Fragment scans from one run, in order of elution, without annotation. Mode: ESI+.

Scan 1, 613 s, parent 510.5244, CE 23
81.0623	100
89.0337	83
96.0840	68
174.0265	79
269.9052	85
347.6594	80

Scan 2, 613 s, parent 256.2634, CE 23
256.2631	100

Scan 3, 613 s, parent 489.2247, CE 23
186.8277	1
202.0894	2
228.9637	1
355.2701	1
377.1873	2
433.2505	3
489.2257	100

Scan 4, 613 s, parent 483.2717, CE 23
51.9725	33
89.0599	46
107.9669	48
116.1583	33
133.0861	65
146.0065	31
159.1028	33
202.0893	66
228.9657	77
274.0426	35
327.2028	51
399.1784	100
439.1811	32
467.3575	49

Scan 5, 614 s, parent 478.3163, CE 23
62.9999	42
115.9175	44
140.9264	43
202.0894	100
228.9685	96
286.7554	48

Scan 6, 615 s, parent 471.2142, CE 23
83.0856	3
105.0098	3
106.0257	2
124.9017	2
228.9688	6
237.1335	3
405.3204	4
471.2139	100

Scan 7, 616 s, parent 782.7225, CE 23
102.1276	83
184.0732	100
202.0891	20
228.9628	22
271.8960	10
349.2535	14
493.5097	10
599.5020	23
600.2985	10
694.7279	10
722.5472	12
723.4927	43
724.4994	12
764.7477	46

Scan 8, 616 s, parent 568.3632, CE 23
82.9877	34
109.9715	30
176.0239	30
228.9651	100
483.2705	39

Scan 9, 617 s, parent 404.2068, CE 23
50.2476	57
55.7577	60
65.0962	53
88.5720	58
99.2853	55
114.6947	49
122.6773	55
133.8488	53
202.0894	100
218.5619	60

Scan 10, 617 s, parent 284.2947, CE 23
284.2944	100

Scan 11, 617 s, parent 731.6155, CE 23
184.0734	1
731.6153	100

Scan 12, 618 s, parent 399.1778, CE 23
57.0698	1
116.1067	2
127.1116	1
134.1174	1
228.9668	1
380.3513	1
399.1774	100

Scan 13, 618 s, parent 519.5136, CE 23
69.0700	100
77.9784	53
219.2104	64
221.1489	68
223.2055	78
228.9624	87
235.2036	62
237.2219	79
241.2166	80
299.0623	87
435.1691	69
441.7256	61
453.0048	60
472.1036	64

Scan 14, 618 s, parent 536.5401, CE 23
172.9194	88
177.8745	100
225.9873	99

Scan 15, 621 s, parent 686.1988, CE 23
202.0659	13
221.0845	17
225.0429	9
239.0948	15
278.0916	9
341.0167	11
343.0174	16
355.0688	40
356.0705	23
357.0670	44
359.0280	24
360.0272	10
361.0256	36
429.0886	50
430.0884	36
431.0864	100
509.4782	10
686.2031	15

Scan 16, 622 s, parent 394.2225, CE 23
54.0315	61
75.0429	60
228.9694	100
267.1620	65
373.8097	66

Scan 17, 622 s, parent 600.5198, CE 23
89.0594	94
110.1307	89
133.0861	98
149.9846	100

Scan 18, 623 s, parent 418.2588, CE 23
76.0139	51
108.0163	53
182.9340	56
202.0894	100
213.0901	51
228.9632	81

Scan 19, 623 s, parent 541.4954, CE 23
63.0465	5
117.9512	6
164.1606	5
169.9428	6
202.0780	36
228.9680	8
541.4951	100

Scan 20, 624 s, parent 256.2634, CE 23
256.2632	100

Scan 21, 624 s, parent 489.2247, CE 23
108.0764	1
108.1237	1
130.0876	1
173.8981	1
202.0779	5
228.9615	1
228.9741	1
377.1876	1
400.9862	1
433.2502	4
489.2255	100

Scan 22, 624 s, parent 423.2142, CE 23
78.9421	1
89.0598	2
122.9118	1
202.0777	7
203.0829	2
228.9648	2
423.2141	100

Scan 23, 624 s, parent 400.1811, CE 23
67.9661	1
84.1146	1
99.0928	1
185.8399	1
202.0779	8
255.8724	1
351.7677	2
383.2576	1
400.1810	100

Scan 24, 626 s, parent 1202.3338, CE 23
149.0448	25
221.0845	59
225.0429	25
239.0948	37
281.0511	44
295.1033	22
299.0618	64
300.0616	16
341.0173	20
355.0700	100
356.0703	38
359.0285	34
360.0289	13
415.0366	27
416.0375	16
429.0886	71
430.0894	38
503.1083	21

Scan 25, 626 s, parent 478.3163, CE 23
202.0782	100
203.0809	23
228.9634	42
269.0682	17
278.0516	20

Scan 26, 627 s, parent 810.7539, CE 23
102.1277	76
112.1040	6
124.1069	6
184.0734	100
226.7567	6
228.9684	9
331.9348	6
343.1886	7
451.4042	6
603.5320	7
605.5465	8
627.5377	7
628.5341	6
639.3210	6
751.5216	22

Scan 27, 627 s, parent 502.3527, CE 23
60.0164	36
90.8848	37
113.0040	43
152.1596	39
226.8266	38
243.8903	45
281.0507	44
299.0616	87
316.8296	40
342.1789	37
354.9315	45
379.1916	39
415.0365	100

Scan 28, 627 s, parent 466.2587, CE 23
52.9933	76
61.9911	80
71.9142	79
88.9781	77
111.9556	82
154.1892	93
228.2830	78
370.9473	100
374.8116	85

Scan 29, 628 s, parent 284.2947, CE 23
284.2945	100

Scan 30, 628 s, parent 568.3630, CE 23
135.0800	73
308.3205	75
443.1291	78
483.2704	100

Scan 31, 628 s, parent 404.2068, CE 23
54.0047	100
72.9767	87
85.0263	86
85.8986	84

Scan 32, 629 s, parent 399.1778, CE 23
116.1070	2
127.1118	1
134.1175	2
380.3532	1
381.3551	1
399.1775	100

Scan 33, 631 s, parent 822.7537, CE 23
102.1276	100
105.8811	15
184.0739	31
323.3013	21
342.0758	17
442.2194	16
510.3802	16
565.3387	16

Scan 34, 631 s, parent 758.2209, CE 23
149.0453	14
184.0734	44
201.0692	5
221.0848	18
225.0433	14
228.9637	9
239.0952	19
281.0509	47
295.1035	10
299.0616	100
341.0187	16
355.0700	44
359.0284	39
415.0363	52
429.0888	60
503.1069	62
714.9152	5
758.2302	6

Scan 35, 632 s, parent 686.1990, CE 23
190.2277	6
221.0849	10
230.9501	6
239.0954	15
278.1864	7
341.0181	9
355.0703	22
356.0715	21
357.0675	28
359.0286	12
360.0282	15
361.0260	27
407.1480	7
429.0871	47
430.0873	30
431.0870	100
639.8759	7
686.2019	11

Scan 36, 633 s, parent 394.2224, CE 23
63.8962	66
86.9221	73
91.9474	69
109.8585	69
121.8614	81
142.1061	68
202.1813	61
228.9707	100
294.3447	72

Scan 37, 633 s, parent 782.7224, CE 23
102.1277	72
184.0733	100
199.0056	12
339.6905	13
533.5927	14
723.4937	42
748.6025	14
782.7188	23

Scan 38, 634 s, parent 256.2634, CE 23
256.2632	100

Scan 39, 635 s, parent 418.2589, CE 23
148.0445	59
202.0894	100
206.9583	64
228.9656	99
265.7834	58
268.9907	61
395.2869	62
418.2565	60

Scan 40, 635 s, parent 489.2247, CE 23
53.0231	1
87.0813	1
123.8649	1
187.0301	1
228.9596	2
228.9723	1
236.1248	1
377.1877	2
433.2502	2
482.8992	1
489.2253	100

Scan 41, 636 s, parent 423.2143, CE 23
60.0214	1
64.0264	1
89.0599	1
165.8978	1
228.7578	1
344.2411	1
423.2137	100

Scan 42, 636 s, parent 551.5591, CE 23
96.1067	23
106.9585	24
124.0121	24
202.0894	52
203.9616	25
228.9627	32
352.8305	25
363.8126	28
495.2657	100

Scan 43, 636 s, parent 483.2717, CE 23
89.0599	100
133.0863	62
137.8716	42
158.9840	39
209.1987	37
228.1508	38
399.1761	64
434.0479	44

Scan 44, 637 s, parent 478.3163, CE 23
94.8725	85
108.8749	98
131.0938	83
137.0028	85
162.1377	100
165.1534	90
294.6945	96
342.1906	85
372.1374	81
431.2195	84

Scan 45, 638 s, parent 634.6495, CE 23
90.0326	40
109.1377	38
202.0893	89
221.0064	53
228.9653	100
318.3037	51
550.4047	49
616.6212	53
619.9764	49

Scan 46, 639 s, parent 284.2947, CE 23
284.2944	100

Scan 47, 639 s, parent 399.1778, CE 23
116.1069	1
134.1174	1
202.0775	2
381.3542	1
399.1774	100

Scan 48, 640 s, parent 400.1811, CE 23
68.9884	1
104.9125	1
191.0460	1
202.0785	10
207.0157	1
232.7542	1
244.7539	1
301.3098	1
381.3568	1
400.1815	100

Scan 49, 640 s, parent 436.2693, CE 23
143.9192	13
175.1417	14
175.8646	13
182.1505	11
202.0776	100
228.9618	32
320.1129	14

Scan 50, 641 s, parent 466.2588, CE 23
54.9571	13
55.9233	17
100.9343	16
132.1355	18
199.9612	14
202.0783	100
205.0330	14
256.8929	15
408.0696	18

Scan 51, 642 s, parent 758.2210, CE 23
184.0733	39
221.0845	17
225.0428	11
228.9690	6
239.0951	14
281.0510	52
295.1021	9
299.0614	94
341.0168	7
355.0702	42
359.0290	22
384.1739	6
415.0364	39
418.9089	5
429.0885	87
434.1096	6
503.1078	100
758.2218	35

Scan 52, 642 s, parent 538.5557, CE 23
86.0092	46
107.9667	52
300.3092	100
368.7975	52
475.4426	56

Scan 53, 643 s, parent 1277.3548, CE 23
149.0449	29
221.0845	60
225.0429	22
239.0949	37
281.0511	30
295.1033	22
299.0615	67
300.0627	14
341.0171	14
355.0699	100
356.0704	39
357.0677	25
359.0286	23
415.0366	22
429.0887	47
430.0889	23
431.0862	17
503.1059	12

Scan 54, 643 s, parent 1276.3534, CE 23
149.0447	13
167.0554	5
221.0843	43
225.0429	20
239.0949	27
281.0507	32
295.1030	15
299.0615	46
341.0177	13
355.0698	100
356.0708	6
359.0286	23
369.1219	6
415.0360	19
429.0884	50
430.0898	4
489.0557	5
503.1068	17

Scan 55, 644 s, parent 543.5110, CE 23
172.9443	4
228.9662	5
510.3656	3
543.5110	100

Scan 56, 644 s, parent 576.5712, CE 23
140.1444	46
210.1413	54
236.7796	48
264.1115	47
283.8994	46
319.1151	53
355.0701	100
518.9778	48

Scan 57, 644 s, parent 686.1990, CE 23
73.0468	9
202.0894	14
221.0853	18
225.0430	8
228.9668	14
239.0948	14
343.0163	9
355.0702	44
356.0708	18
357.0680	40
359.0280	21
360.0290	11
361.0272	32
429.0882	63
430.0901	39
431.0872	100
643.5848	11
686.2002	23

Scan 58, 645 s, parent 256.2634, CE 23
256.2630	100

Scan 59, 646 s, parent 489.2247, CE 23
63.9044	1
64.9776	1
147.8249	1
202.0892	2
228.9586	1
228.9707	1
377.1884	3
433.2506	2
439.4169	1
489.2253	100

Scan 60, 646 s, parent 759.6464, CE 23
184.0734	11
281.0505	4
299.0617	9
300.0623	4
301.0593	2
341.0179	2
355.0702	3
356.0708	2
359.0287	3
415.0370	3
416.0378	3
429.0891	4
430.0894	5
431.0869	2
503.1070	2
504.1073	4
505.1060	3
759.6464	100

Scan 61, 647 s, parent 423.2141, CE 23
80.9124	1
89.0598	1
149.1131	1
163.9726	1
228.9643	2
330.0794	1
330.9427	1
362.1171	1
423.2139	100

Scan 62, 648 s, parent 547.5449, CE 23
71.0856	54
85.1014	35
95.0820	30
97.1013	100
109.1010	42
111.1169	50
125.1320	29
149.1323	29
157.1224	33
181.1588	29
202.0894	52
219.2104	57
233.2272	48
237.2219	46
251.2372	71
269.2479	57
279.9955	33
547.5455	39

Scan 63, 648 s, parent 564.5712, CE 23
116.8410	97
166.0886	100
187.1024	96
244.2721	91

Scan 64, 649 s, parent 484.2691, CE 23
89.0598	5
133.0858	5
202.0892	9
281.9977	5
399.1777	13
409.3091	5
445.7924	4
484.2743	100

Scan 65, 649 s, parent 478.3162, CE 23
64.9142	41
84.0292	46
147.0209	53
202.0894	95
228.9583	58
228.9705	100
266.3253	51
270.2860	44

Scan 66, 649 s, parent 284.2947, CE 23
284.2944	100

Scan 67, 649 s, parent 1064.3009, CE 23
223.0643	18
228.9657	16
281.0514	23
299.0615	20
341.0173	12
353.1282	8
355.0696	100
356.0715	36
357.0673	11
359.0293	23
371.1006	42
372.1002	16
415.0382	8
429.0885	51
430.0900	12
431.3168	8
445.1200	12
863.9136	9

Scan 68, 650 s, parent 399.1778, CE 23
81.0698	1
116.1069	1
134.1175	1
380.3526	1
399.1775	100

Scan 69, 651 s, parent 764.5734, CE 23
85.1013	4
102.1277	100
184.0737	6
202.0660	8
254.8091	3
425.9923	3
500.3951	3
514.1863	3
564.1137	4
607.3906	16
663.4542	24
693.9020	4

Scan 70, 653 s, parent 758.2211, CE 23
131.8285	6
149.0449	19
184.0733	28
202.0892	8
221.0847	26
225.0435	7
228.9708	8
239.0951	16
281.0510	49
295.1029	10
299.0615	100
341.0187	17
355.0705	48
359.0283	38
415.0366	46
429.0884	75
503.1073	59
758.2205	8

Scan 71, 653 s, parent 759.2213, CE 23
149.0449	23
184.0734	100
221.0850	20
239.0952	18
281.0503	45
282.0525	25
299.0616	74
300.0616	59
355.0697	36
356.0703	24
359.0286	28
360.0276	25
415.0381	46
416.0374	39
429.0892	41
430.0901	62
503.1075	30
504.1082	66

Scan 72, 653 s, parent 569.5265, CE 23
89.0600	4
122.1581	4
189.1456	4
224.9411	4
406.1293	4
439.1855	4
489.4171	5
547.7116	4
569.5255	100

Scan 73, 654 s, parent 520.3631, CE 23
175.1655	61
202.0895	100
261.0557	54
264.2693	84
300.0625	56
344.3205	56
389.4167	56
394.9938	51
440.3560	59

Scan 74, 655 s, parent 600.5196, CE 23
123.8874	17
198.1906	17
202.0626	17
202.0775	100
501.6668	19
591.9704	18

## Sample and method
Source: Homo sapiens
Instrument: Thermo Orbitrap Exploris 240
Strain: HFF-hTERT fibroblasts
Time: 24 hours post infection
Material: cultured fibroblast cells
Treatment: HCMV infection (TB40/E-GFP)
Sample: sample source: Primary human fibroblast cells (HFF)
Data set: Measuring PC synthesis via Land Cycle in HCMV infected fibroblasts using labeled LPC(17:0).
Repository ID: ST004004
